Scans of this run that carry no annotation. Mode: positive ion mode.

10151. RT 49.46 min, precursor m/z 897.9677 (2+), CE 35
50-100% at m/z 791.0607 832.4611 1180.6111.
20-50% at m/z 775.9785 835.3975 960.5593 1293.8091 1422.8689.
5-20% at m/z 454.4517 615.3671 704.2209 731.7943 778.5584 781.8560 823.7545 826.7709 834.7009 879.7543 880.5974 881.6950 1017.5713 1786.5406.
0-5% at m/z 456.1686 669.0305 753.6404 799.5562 810.2313 854.9313.

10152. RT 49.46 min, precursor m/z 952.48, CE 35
50-100% at m/z 915.1142 934.3496.
20-50% at m/z 686.6142 698.2813 775.5115 783.7899 839.7429 840.8171 881.5201 884.4863 902.8415 904.2097 906.4188 909.1937 921.5357 923.7786 924.5479 925.6064 926.4978 935.7559 936.6652.
5-20% at m/z 670.0409 767.4372 792.1432 838.1054 897.8358 913.0661 933.4636.

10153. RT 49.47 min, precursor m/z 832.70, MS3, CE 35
50-100% at m/z 718.7964 725.6002 774.1012 775.1927 783.1821 818.5842.
20-50% at m/z 597.4730 599.4171 605.2487 659.9075 668.8390 676.0239 712.0156 750.8795 759.1107 759.9097 765.1508 765.8859 766.8975 767.7485 768.6274 776.3630 810.2422 815.2891 819.4197 823.7457.
5-20% at m/z 574.6122 746.1317.

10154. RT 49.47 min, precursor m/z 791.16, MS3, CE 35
50-100% at m/z 668.8550 725.5174.
20-50% at m/z 660.0463 669.5490 711.7166 716.6872 746.4657.
5-20% at m/z 484.1473 502.4117 556.3230 606.5251 613.0756 615.5080 633.2631 651.6838 655.3122 702.8018 704.1976 747.4951 772.8613.
0-5% at m/z 373.2443 469.0900 540.8757 644.0665 707.8952 760.3450 773.6129 778.3933.

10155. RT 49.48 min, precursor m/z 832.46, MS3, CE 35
50-100% at m/z 725.6091 759.6534 776.1953 783.0886 814.7730 818.4321.
20-50% at m/z 591.1665 633.2742 668.8581 703.8656 709.9738 711.8203 767.5333 768.5395 774.1468 774.9863 802.1587 810.1526 817.4553 823.6360.
5-20% at m/z 470.3384 637.7802 660.1523 694.5845 717.1148 765.0968 766.0484 819.4564.

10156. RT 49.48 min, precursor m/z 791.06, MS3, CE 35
50-100% at m/z 668.9284 711.5549 725.4532.
20-50% at m/z 716.6045 746.4816.
5-20% at m/z 373.0768 484.0165 534.1299 540.6521 613.5096 615.7475 655.0408 659.9770 704.5427 772.6121 778.3598 782.9849.
0-5% at m/z 355.2769 521.9865 591.2680 619.6683 633.5821 642.4655 661.1187 692.1219 703.1187 733.2689 734.4371.

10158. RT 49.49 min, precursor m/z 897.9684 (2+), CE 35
50-100% at m/z 791.1642 832.6673.
20-50% at m/z 960.5584 1180.6417.
5-20% at m/z 615.3678 669.1263 776.1329 818.6501 823.7241 835.3593 961.5567 1181.7424 1293.7262 1294.8217 1422.7329.
0-5% at m/z 484.2628 502.3660 704.4009 767.0998 778.4848 782.2059 836.5247 847.4353 874.3417 880.1048 948.5782 1017.6389 1423.8390.

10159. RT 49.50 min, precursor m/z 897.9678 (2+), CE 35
50-100% at m/z 790.9692 832.4913.
20-50% at m/z 960.5268 1180.7074 1293.8019.
5-20% at m/z 484.2426 615.4374 669.0122 725.4613 775.9772 778.4050 818.4699 823.5696 835.3644 847.5068 1017.6745 1422.7396.
0-5% at m/z 371.2288 684.3503 704.4462 711.7972 766.9727 782.0014 782.9875 880.1459 948.6453 1111.5289 1550.9080.

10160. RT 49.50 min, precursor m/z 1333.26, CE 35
50-100% at m/z 1122.6688 1141.2307 1203.8541 1304.8075 1314.7837 1315.6160.
20-50% at m/z 657.7828 672.3130 881.7426 936.5342 1085.6589 1094.7655 1115.8224 1121.1406 1204.8669 1219.8776 1221.7351.
5-20% at m/z 576.4890 863.6224 872.8954 912.4703 1021.4822 1028.4908 1032.7212 1186.8828 1187.9990 1202.2003 1203.1783.

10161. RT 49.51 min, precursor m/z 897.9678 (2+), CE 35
50-100% at m/z 790.9993 791.6464 832.4651 833.1395 1180.6152.
20-50% at m/z 615.3282 776.1813 835.4727 960.5611 1181.6398 1293.7665 1294.8137.
5-20% at m/z 484.2195 704.4191 725.7939 778.3936 818.7006 823.5304 824.2065 836.4273 847.4752 880.2085 948.5305 961.5848 1017.6155 1182.6913 1422.7616 1423.7023.

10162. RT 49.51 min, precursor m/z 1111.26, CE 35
50-100% at m/z 834.2175 920.3870 1078.0447 1093.7295.
20-50% at m/z 849.3773 1066.9436 1083.9121.

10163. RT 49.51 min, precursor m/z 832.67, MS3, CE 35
50-100% at m/z 718.5417 775.0132 783.1977 818.5936 823.6693.
20-50% at m/z 569.3277 662.5096 669.2443 716.5627 725.7676 751.4993 759.9924 767.9249 774.0362 776.0939 809.6736 814.8932 819.4786.
5-20% at m/z 470.1743 695.8740 700.8521 702.3681 703.4506 710.0920 746.4583 757.1500 765.4236 766.7057.

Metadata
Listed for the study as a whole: food metagenome, blank sample
Acquired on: LTQ-FT (Thermo Fisher Scientific)
Run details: food: Cheese (Parmesan); organism: food metagenome
Project: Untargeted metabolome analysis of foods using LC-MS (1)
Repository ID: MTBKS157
